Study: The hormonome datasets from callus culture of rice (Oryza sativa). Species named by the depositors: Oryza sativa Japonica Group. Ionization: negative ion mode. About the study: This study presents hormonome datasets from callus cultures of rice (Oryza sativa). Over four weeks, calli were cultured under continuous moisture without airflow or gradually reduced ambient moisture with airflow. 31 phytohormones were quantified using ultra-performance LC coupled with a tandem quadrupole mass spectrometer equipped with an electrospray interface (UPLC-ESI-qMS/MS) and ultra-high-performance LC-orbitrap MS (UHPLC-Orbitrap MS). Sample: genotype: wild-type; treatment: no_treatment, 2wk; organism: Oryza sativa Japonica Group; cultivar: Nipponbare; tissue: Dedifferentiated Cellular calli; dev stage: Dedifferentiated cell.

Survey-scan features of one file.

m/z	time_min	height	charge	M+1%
263.041	12.85	1.7e3	-	-
269.159	12.85	2.5e3	-	-
263.129	12.88	3.8e4	-	-
263.104	12.89	6.2e3	-	-
269.176	12.92	5.3e4	-	-
269.060	12.94	1.0e4	-	-
263.077	12.96	1.2e5	-	-
269.130	12.97	2.8e3	-	-
263.150	12.99	1.4e5	-	-
269.139	13.01	2.7e5	-	-
262.976	13.04	1.6e3	-	-
269.096	13.04	3.0e3	-	-
269.166	13.07	8.7e5	-	-
263.076	13.08	7.5e4	-	-
263.085	13.08	1.8e4	-	-
269.175	13.12	6.3e4	-	-
263.129	13.13	7.0e4	-	-
263.150	13.15	4.8e4	-	-
263.069	13.18	1.4e3	-	-
263.056	13.19	3.6e3	-	-
263.025	13.20	2.7e3	-	-
269.139	13.20	2.8e5	-	-
263.041	13.23	1.6e3	-	-
269.059	13.25	1.7e3	-	-
269.159	13.26	1.0e3	-	-
268.999	13.29	5.0e4	-	-
269.068	13.34	2.7e3	-	-
263.177	13.34	1.7e3	-	-
269.123	13.36	2.0e4	-	-
263.041	13.38	1.5e3	-	-
269.176	13.39	3.6e4	-	-
263.069	13.41	2.7e3	-	-
263.085	13.43	1.4e3	-	-
269.167	13.47	2.1e3	-	-
269.249	13.50	7.4e2	-	-
268.999	13.55	2.1e4	-	-
269.151	13.56	3.1e3	-	-
263.041	13.57	1.9e3	-	-
269.151	13.58	2.0e3	-	-
263.113	13.59	6.5e3	-	-
269.167	13.59	1.2e3	-	-
263.041	13.64	1.8e3	-	-
263.177	13.65	2.8e3	-	-
269.176	13.65	3.8e4	-	-
269.115	13.68	2.5e3	-	-
269.082	13.71	1.6e3	-	-
262.988	13.72	9.0e3	-	-
269.249	13.74	1.2e3	-	-
263.150	13.75	2.1e4	-	-
269.103	13.76	7.6e5	-	-
263.096	13.78	3.8e4	-	-
269.068	13.82	2.2e3	-	-
269.082	13.86	4.4e3	-	-
269.176	13.89	2.8e4	-	-
269.212	13.91	6.1e3	-	-
263.041	13.92	2.2e3	-	-
263.077	13.94	1.1e4	-	-
263.104	13.94	5.4e3	-	-
269.123	13.94	6.8e3	-	-
269.159	13.98	3.2e3	-	-
269.115	13.99	2.2e3	-	-
269.059	13.99	2.1e3	-	-
268.999	14.09	8.9e3	-	-
263.150	14.10	1.9e5	-	-
263.087	14.14	2.3e3	-	-
269.158	14.15	1.1e3	-	-
269.005	14.15	1.1e3	-	-
263.068	14.16	1.6e3	-	-
263.041	14.16	1.5e3	-	-
269.067	14.19	1.7e3	-	-
263.140	14.19	1.4e3	-	-
269.006	14.22	1.2e3	-	-
263.129	14.23	9.7e3	-	-
269.103	14.25	5.7e5	-	-
263.069	14.27	1.6e3	-	-
269.176	14.28	2.9e5	-	-
263.177	14.29	2.3e3	-	-
263.092	14.30	1.3e4	-	-
269.151	14.34	1.5e3	-	-
262.976	14.38	1.1e3	-	-
269.025	14.39	9.0e2	-	-
263.113	14.41	3.0e3	-	-
263.006	14.44	2.4e4	-	-
269.248	14.47	9.4e2	-	-
268.999	14.48	2.3e3	-	-
269.043	14.49	8.3e3	-	-
209.155	14.53	1.9e3	-	-
208.940	14.53	1.8e3	-	-
214.088	14.57	1.6e3	-	-
214.117	14.62	5.0e5	-	-
214.129	14.65	2.6e3	-	-
209.020	14.67	7.8e2	-	-
214.072	14.67	1.2e3	-	-
209.009	14.67	3.7e3	-	-
214.145	14.70	1.1e6	-	-
214.088	14.73	3.0e3	-	-
208.984	14.75	1.7e3	-	-
209.056	14.77	1.6e3	-	-
214.109	14.79	1.6e4	-	-
209.155	14.86	3.5e3	-	-
